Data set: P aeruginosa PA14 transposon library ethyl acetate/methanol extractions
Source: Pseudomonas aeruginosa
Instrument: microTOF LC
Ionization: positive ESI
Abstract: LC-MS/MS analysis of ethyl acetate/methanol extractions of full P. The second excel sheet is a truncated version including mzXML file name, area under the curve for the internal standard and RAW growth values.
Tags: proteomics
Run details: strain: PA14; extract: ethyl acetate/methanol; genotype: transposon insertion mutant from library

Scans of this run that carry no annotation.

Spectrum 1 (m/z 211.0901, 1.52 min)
84.9577=11
138.1273=10
140.0472=4
143.0928=5
145.0744=5
154.0612=6
168.0679=100
169.0743=21
181.0776=4
182.0795=8
183.0956=14
184.0920=13
192.0636=4
193.0808=5
196.0644=29
197.0740=6
202.9735=5

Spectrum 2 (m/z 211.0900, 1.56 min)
78.0318=4
84.9637=2
154.0726=3
155.0757=4
155.1630=4
156.0774=4
166.1242=3
168.0677=82
169.0721=12
182.0798=5
183.0921=22
184.0927=13
193.0722=3
196.0635=42
197.0752=9
198.0728=3
211.0879=100

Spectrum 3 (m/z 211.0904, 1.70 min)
98.0643=3
132.0502=5
138.9599=5
140.0439=5
140.9884=4
146.0123=4
165.0410=4
167.0533=4
168.0700=51
169.0710=3
181.0772=3
182.0908=6
183.0890=14
184.0976=3
195.9548=4
196.0645=23
197.0654=6
204.0279=4
207.0709=3
209.1121=5
211.0893=100

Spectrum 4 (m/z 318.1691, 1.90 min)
70.0655=8
84.0789=15
92.0560=8
102.0363=9
130.0671=11
136.0751=8
137.0658=9
147.1084=12
148.0686=8
152.1213=8
153.1056=15
173.1276=17
181.0974=16
182.0999=8
212.0634=8
217.1274=16
222.1019=11
226.1574=10
227.1243=15
234.1053=9
244.1669=11
245.1504=8
255.1149=13
258.1373=8
282.0894=9
283.1073=10
300.1715=100
301.1698=29

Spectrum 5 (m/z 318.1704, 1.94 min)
70.0651=22
84.0789=14
98.0600=4
120.0824=19
125.0717=22
130.0686=10
135.0934=6
147.1143=15
153.1017=34
160.0799=7
181.0987=15
182.0678=7
184.0746=5
185.1051=6
187.1194=6
199.1258=5
203.1140=8
217.1349=13
227.1176=55
228.1237=8
244.1672=47
245.1671=8
251.1191=4
254.1303=8
255.1134=32
282.1620=7
300.1700=100
301.1687=24

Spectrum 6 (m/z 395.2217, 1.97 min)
70.0638=32
110.0704=100
111.0741=9
155.0923=82
168.0940=12
183.1451=7
185.0963=6
199.1105=9
211.1449=9
217.1175=52
218.1226=7
221.1088=17
225.1419=9
245.0950=11
249.0985=23
250.1001=7
266.1264=83
267.1302=16
296.1664=10
300.1389=10
314.1595=9
328.1376=7
334.1868=7
339.1953=16
345.1730=11
346.1534=9
363.1861=7
365.2244=6

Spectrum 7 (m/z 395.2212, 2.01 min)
70.0654=16
110.0709=80
148.0606=12
155.0924=46
156.0941=13
166.0641=11
168.0931=10
170.0407=11
181.0964=11
183.1591=10
199.1021=11
207.1285=11
209.0847=15
211.1358=10
217.1192=42
226.0803=10
233.0973=11
235.1203=10
238.1177=9
245.1148=17
248.1043=9
249.0974=33
266.1263=100
267.1394=9
321.1861=10
322.1779=10
339.2110=12
345.1686=29

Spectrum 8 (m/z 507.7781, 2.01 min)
70.0654=10
110.0734=19
120.0851=8
139.0953=10
155.0947=10
181.1036=12
191.0801=12
201.1251=11
208.1089=13
209.0998=9
217.1175=100
218.1183=11
237.1204=14
238.1323=11
239.1475=11
246.1164=16
249.0982=10
266.1266=49
314.1720=45
320.1745=10
328.1755=12
346.1550=13
363.1853=15
446.2156=11
473.2265=18
474.2069=15
475.2247=10
491.2329=10

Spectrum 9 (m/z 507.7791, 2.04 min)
70.0655=25
110.0736=27
155.0934=25
181.0958=22
183.1517=15
191.0812=15
208.1070=26
217.1203=100
218.1209=11
235.1198=26
237.1154=15
246.1210=11
249.0981=13
266.1253=50
267.1297=12
314.1740=72
315.1706=15
318.1591=11
327.1545=11
328.1771=32
345.1669=29
346.1579=21
363.1762=49
446.2177=12
473.2271=19
474.2096=37
475.2105=11
491.2383=17

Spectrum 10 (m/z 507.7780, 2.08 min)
110.0710=12
165.0718=12
181.1042=17
191.0790=14
199.1376=15
208.1123=13
213.1236=30
217.1160=100
218.1112=15
226.1189=13
238.1109=11
246.1344=11
266.1231=11
286.1396=16
287.1864=11
297.1110=11
300.1432=14
314.1688=50
320.6540=11
328.1755=16
345.1642=20
346.1560=27
347.1641=15
363.1767=30
473.2209=22
474.2101=21
475.2135=11
491.2242=22

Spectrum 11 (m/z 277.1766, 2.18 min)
70.0652=76
72.0821=14
73.0413=8
84.0441=83
86.0970=50
98.0599=11
115.0879=10
126.0579=15
130.0505=37
137.0708=16
142.1110=7
147.0775=44
151.1229=11
153.1370=10
165.1382=21
167.1578=10
169.1359=51
170.1379=13
183.1496=98
184.1494=9
194.1163=12
197.1277=12
211.1432=100
212.1416=13
227.1030=21
244.1265=21
264.2063=13
265.2083=9

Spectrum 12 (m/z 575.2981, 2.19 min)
70.0629=11
115.0866=11
120.0839=29
121.0843=10
169.1278=9
183.1475=10
195.1161=14
198.1201=14
211.1456=14
213.1222=28
216.1008=20
217.1319=100
218.1421=19
226.1213=41
234.1118=21
244.1350=15
245.1294=69
323.1668=15
331.1589=59
332.1602=21
341.1683=9
342.1740=9
428.2130=72
429.2137=38
430.2143=9
442.2354=16
447.2647=22
448.2489=10
